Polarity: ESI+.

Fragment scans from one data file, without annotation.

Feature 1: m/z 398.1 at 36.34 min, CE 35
{[310.1, 19];[327.1, 20];[330.7, 20];[337.0, 100];[341.6, 19];[353.1, 30];[353.8, 23];[354.7, 26];[370.8, 24];[371.9, 21];[379.0, 25];[379.9, 33];[388.4, 70];[397.8, 52]}

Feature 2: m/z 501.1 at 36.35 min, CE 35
{[410.8, 76];[426.9, 52];[428.6, 62];[437.1, 56];[439.2, 53];[440.4, 61];[455.9, 69];[456.6, 59];[458.0, 71];[482.4, 90];[483.1, 100];[486.1, 55];[491.6, 90];[492.5, 89]}

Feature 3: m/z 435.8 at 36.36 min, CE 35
{[250.0, 34];[267.7, 70];[306.9, 24];[345.0, 22];[365.0, 22];[374.9, 64];[391.1, 51];[392.0, 53];[393.0, 100];[409.7, 27];[417.2, 60];[421.3, 29];[426.8, 79];[435.8, 27]}

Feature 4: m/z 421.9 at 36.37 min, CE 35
{[272.2, 2];[327.8, 3];[336.9, 2];[353.2, 3];[412.9, 100]}

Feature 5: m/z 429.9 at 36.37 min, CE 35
{[185.0, 3];[286.2, 3];[288.3, 23];[289.3, 6];[341.1, 5];[358.7, 9];[367.2, 3];[385.2, 7];[386.4, 4];[411.3, 3];[412.2, 17];[415.0, 2];[420.2, 100];[421.0, 17]}

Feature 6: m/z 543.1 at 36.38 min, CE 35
{[204.1, 40];[317.2, 42];[409.3, 79];[427.4, 42];[428.3, 32];[453.9, 34];[474.6, 42];[475.3, 25];[476.3, 22];[524.8, 52];[525.5, 66];[527.7, 23];[533.6, 100];[534.5, 49]}

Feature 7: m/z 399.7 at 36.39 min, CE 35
{[323.9, 25];[325.1, 26];[341.6, 31];[343.2, 27];[345.0, 25];[354.9, 67];[355.8, 23];[356.9, 31];[358.2, 24];[371.1, 36];[381.2, 46];[382.2, 46];[388.7, 35];[391.1, 100]}

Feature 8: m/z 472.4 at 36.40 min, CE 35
{[158.1, 8];[175.0, 16];[212.1, 12];[254.4, 14];[255.1, 100];[272.2, 48];[408.3, 8];[427.0, 8];[429.0, 6];[430.4, 6];[454.3, 38];[455.4, 16];[456.9, 12];[463.2, 11]}

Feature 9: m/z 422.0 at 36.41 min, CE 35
{[272.2, 3];[327.9, 4];[336.9, 2];[353.2, 4];[412.9, 100];[413.5, 3]}

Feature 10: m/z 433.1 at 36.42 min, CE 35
{[314.9, 18];[362.2, 17];[363.0, 20];[371.7, 21];[388.8, 73];[389.9, 27];[393.1, 35];[406.4, 41];[415.2, 37];[417.8, 19];[423.4, 38];[424.1, 100];[424.9, 25];[432.9, 23]}

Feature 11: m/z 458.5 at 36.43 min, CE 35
{[365.5, 46];[384.7, 19];[386.0, 25];[400.4, 38];[413.9, 20];[414.9, 47];[415.9, 23];[417.0, 19];[440.2, 53];[441.5, 18];[442.6, 26];[443.5, 39];[446.5, 23];[449.3, 100]}

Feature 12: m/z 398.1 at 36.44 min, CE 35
{[274.2, 19];[327.1, 37];[337.3, 100];[341.2, 19];[354.0, 39];[354.9, 39];[370.8, 51];[379.4, 39];[380.3, 29];[383.8, 20];[388.1, 40];[388.9, 33];[391.8, 20];[398.1, 27]}

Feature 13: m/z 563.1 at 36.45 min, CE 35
{[430.1, 8];[445.5, 5];[446.5, 9];[452.9, 5];[468.7, 7];[472.1, 13];[489.2, 5];[490.1, 5];[499.2, 5];[501.6, 22];[519.0, 5];[545.0, 32];[553.8, 100];[554.6, 36]}

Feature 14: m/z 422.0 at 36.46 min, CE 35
{[272.2, 2];[327.9, 3];[336.9, 2];[353.2, 3];[412.9, 100]}

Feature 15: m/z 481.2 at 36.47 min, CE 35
{[347.0, 45];[391.9, 46];[417.1, 45];[418.2, 38];[421.0, 44];[436.1, 42];[437.1, 58];[463.2, 89];[464.1, 40];[465.7, 100];[466.6, 73];[468.8, 43];[472.0, 92];[480.9, 73]}

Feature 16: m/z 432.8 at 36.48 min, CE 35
{[361.1, 18];[362.0, 15];[362.8, 18];[387.9, 28];[389.0, 36];[389.9, 20];[393.0, 36];[406.8, 29];[414.1, 25];[415.3, 36];[417.5, 15];[423.5, 100];[424.4, 38];[432.8, 29]}

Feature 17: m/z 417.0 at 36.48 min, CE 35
{[297.9, 27];[299.0, 37];[328.1, 29];[360.4, 100];[372.3, 32];[373.1, 43];[374.0, 40];[375.9, 27];[398.2, 34];[399.6, 26];[401.9, 32];[407.8, 73];[408.6, 79];[416.9, 40]}

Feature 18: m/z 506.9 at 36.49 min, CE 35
{[417.0, 42];[432.9, 51];[435.0, 41];[438.2, 35];[439.3, 29];[447.3, 31];[448.7, 41];[461.8, 29];[462.9, 55];[488.4, 46];[489.2, 64];[492.1, 43];[497.5, 100];[498.2, 80]}

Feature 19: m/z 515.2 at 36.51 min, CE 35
{[175.1, 37];[257.1, 46];[387.8, 50];[440.9, 48];[451.9, 27];[456.3, 27];[470.9, 44];[472.0, 38];[497.0, 90];[497.8, 44];[498.5, 100];[499.4, 26];[505.6, 36];[506.2, 42]}

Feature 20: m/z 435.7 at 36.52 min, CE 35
{[249.9, 35];[267.7, 99];[307.1, 21];[362.3, 31];[374.9, 65];[391.1, 34];[391.9, 43];[393.0, 100];[408.9, 23];[417.2, 72];[418.2, 30];[421.1, 41];[426.6, 73];[427.4, 23]}

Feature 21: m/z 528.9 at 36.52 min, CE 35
{[455.1, 28];[465.1, 26];[466.2, 25];[469.0, 26];[470.9, 25];[484.3, 23];[485.0, 25];[510.5, 48];[511.1, 52];[512.2, 24];[513.7, 27];[519.3, 63];[520.2, 100];[528.6, 34]}

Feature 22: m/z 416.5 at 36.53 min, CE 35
{[298.1, 35];[342.9, 36];[360.3, 78];[371.8, 64];[372.9, 59];[389.8, 39];[390.6, 39];[398.0, 57];[399.3, 100];[401.9, 35];[405.1, 34];[406.5, 33];[407.1, 60];[408.1, 90]}

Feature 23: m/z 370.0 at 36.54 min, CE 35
{[241.9, 23];[242.8, 100];[308.0, 20];[314.0, 29];[325.1, 33];[326.0, 41];[327.0, 24];[343.8, 24];[350.9, 47];[352.2, 55];[354.9, 29];[360.3, 47];[364.0, 26];[369.9, 70]}

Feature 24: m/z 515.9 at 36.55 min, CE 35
{[257.2, 23];[440.9, 31];[451.6, 29];[471.1, 20];[471.9, 25];[473.1, 38];[487.7, 20];[497.3, 82];[498.3, 100];[499.3, 64];[500.8, 44];[506.5, 70];[507.3, 31];[515.9, 38]}

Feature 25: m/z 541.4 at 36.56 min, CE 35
{[406.1, 35];[407.2, 100];[452.0, 19];[476.8, 26];[477.6, 44];[478.6, 19];[479.6, 20];[480.8, 19];[497.0, 25];[498.1, 17];[522.9, 49];[524.0, 34];[532.0, 54];[532.9, 25]}

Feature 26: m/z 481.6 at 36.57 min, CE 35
{[355.0, 44];[391.7, 77];[408.1, 58];[420.9, 57];[422.9, 63];[435.9, 40];[436.9, 56];[437.9, 53];[463.4, 56];[466.1, 43];[469.4, 54];[472.1, 100];[472.9, 87];[481.7, 67]}

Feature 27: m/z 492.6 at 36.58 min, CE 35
{[418.4, 44];[419.4, 27];[420.3, 41];[432.1, 30];[448.2, 54];[449.0, 44];[451.0, 36];[452.1, 29];[474.0, 85];[474.9, 98];[477.4, 31];[480.6, 45];[482.6, 30];[483.5, 100]}

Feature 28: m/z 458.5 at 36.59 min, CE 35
{[365.7, 37];[385.6, 26];[399.4, 35];[400.5, 39];[413.9, 47];[415.0, 33];[416.1, 26];[440.2, 61];[441.1, 29];[442.7, 39];[443.5, 27];[448.7, 54];[449.4, 100];[452.4, 29]}

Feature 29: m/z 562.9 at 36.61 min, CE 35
{[428.2, 4];[430.2, 5];[446.3, 7];[468.8, 6];[472.0, 10];[489.2, 3];[498.4, 4];[501.9, 6];[518.1, 4];[519.1, 4];[544.3, 8];[545.1, 22];[553.7, 100];[554.6, 20]}

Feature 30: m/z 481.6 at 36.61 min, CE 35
{[355.1, 36];[391.9, 53];[408.2, 31];[420.9, 36];[422.2, 31];[422.9, 38];[436.3, 53];[437.0, 32];[463.1, 72];[464.1, 57];[465.2, 33];[466.1, 45];[472.2, 100];[472.9, 49]}
